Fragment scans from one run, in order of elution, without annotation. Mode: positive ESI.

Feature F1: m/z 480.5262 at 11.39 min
Strong (30-100%): 141.0917 / 158.9579 / 164.9361 / 189.0123 / 190.9241 / 208.1044 / 216.9179 / 228.2323 / 256.2595 / 284.2929 / 329.1704 / 343.1218 / 346.1745 / 364.1839 / 372.1687 / 406.1601 / 443.2232 / 478.3764

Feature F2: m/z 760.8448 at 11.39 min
Strong (30-100%): 226.9524
Medium (10-30%): 146.9550 / 158.9542 / 216.9205 / 265.9592 / 268.9623 / 294.9512 / 362.9308 / 363.9333 / 393.2294 / 417.1429 / 422.8846 / 470.9663 / 472.8989 / 496.5402 / 498.9026 / 636.8799 / 691.5499

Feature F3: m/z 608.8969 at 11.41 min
Strong (30-100%): 200.9501 / 226.9513 / 336.9279 / 404.9149
Medium (10-30%): 158.9649 / 265.9574 / 270.9904 / 277.1835 / 283.2466 / 299.0562 / 307.0697 / 314.1018 / 351.2245 / 402.9092 / 405.9242 / 409.1772 / 432.9216 / 498.2261

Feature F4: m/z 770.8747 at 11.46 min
Strong (30-100%): 226.9511 / 362.9255
Medium (10-30%): 158.9618 / 294.9362 / 363.9305 / 430.9158
Weak (0-10%): 179.1728 / 227.9392 / 227.9473 / 227.9572 / 295.9418 / 364.9564 / 368.8808 / 446.9503 / 469.9333 / 499.0520 / 558.8656 / 634.8837

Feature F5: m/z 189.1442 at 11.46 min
Strong (30-100%): 134.0959 / 135.1034 / 149.1181
Medium (10-30%): 115.0592 / 121.0376 / 131.0728 / 132.0727 / 146.0945 / 148.1100 / 156.8505 / 160.0964 / 160.1201 / 172.1019 / 173.1164
Weak (0-10%): 133.0213 / 158.0943 / 162.1259 / 174.1240

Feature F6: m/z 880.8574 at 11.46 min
Strong (30-100%): 226.9523
Medium (10-30%): 200.9573 / 270.9725 / 291.1483 / 294.9391 / 336.9197 / 425.2327 / 430.9061 / 472.9001 / 478.8191 / 540.8985 / 541.8931 / 566.8932 / 608.8808 / 608.9500 / 744.8663 / 746.8498 / 809.8983

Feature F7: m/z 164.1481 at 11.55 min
Strong (30-100%): 120.0798 / 134.0961 / 135.1026
Medium (10-30%): 91.0537 / 103.0592 / 121.0890 / 122.0933 / 132.0767 / 146.0956 / 147.1007 / 148.1127 / 149.1180 / 150.1240
Weak (0-10%): 93.0702 / 105.0426 / 135.1371 / 147.0922 / 148.1709

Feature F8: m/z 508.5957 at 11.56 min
Strong (30-100%): 121.0422 / 129.9931 / 158.9652 / 164.0834 / 172.1101 / 193.0860 / 226.9492 / 228.9482 / 230.9370 / 241.1983 / 242.2937 / 252.9757 / 263.1676 / 270.3216 / 325.2175 / 371.1708 / 401.2574 / 403.2331

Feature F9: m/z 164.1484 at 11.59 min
Strong (30-100%): 134.0956 / 135.1026
Medium (10-30%): 106.0657 / 107.0745 / 120.0775 / 121.0882 / 136.1086 / 148.1107 / 149.1199
Weak (0-10%): 105.0543 / 108.0764 / 115.0546 / 118.0626 / 133.0735 / 146.0820 / 146.1494 / 147.0989 / 150.1166

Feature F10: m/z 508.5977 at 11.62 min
Strong (30-100%): 107.9666 / 140.9607 / 158.9660 / 165.0806 / 167.0605 / 174.9350 / 230.9234 / 240.2735 / 265.1389 / 332.2225 / 351.8828 / 358.1487 / 371.1569 / 372.1598 / 383.2703 / 425.7932 / 435.2867 / 506.5479

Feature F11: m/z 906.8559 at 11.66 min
Strong (30-100%): 226.9533 / 362.9288 / 430.9171
Medium (10-30%): 158.9635 / 431.9113 / 498.9025 / 566.8854 / 634.8789
Weak (0-10%): 197.1407 / 217.1071 / 265.9601 / 294.9387 / 428.9469 / 505.3635 / 540.8766 / 563.1562 / 568.9280 / 620.5571

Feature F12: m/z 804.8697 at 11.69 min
Strong (30-100%): 226.9527
Medium (10-30%): 158.9658 / 227.9503 / 257.9654 / 269.1372 / 328.9092 / 362.9282 / 371.8796 / 394.9429 / 420.8693 / 430.9200 / 437.1968 / 464.8738 / 533.3814 / 566.8884 / 596.4728 / 600.8797 / 702.8568

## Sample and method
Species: Acropora yongei
MS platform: maXis
Preparation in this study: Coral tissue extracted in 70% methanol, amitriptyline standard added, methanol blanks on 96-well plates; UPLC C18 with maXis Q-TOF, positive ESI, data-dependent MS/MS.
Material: coral tissue extract
Extract: 70% methanol
Method: C18 UPLC, positive ESI, maXis Q-TOF
Dataset: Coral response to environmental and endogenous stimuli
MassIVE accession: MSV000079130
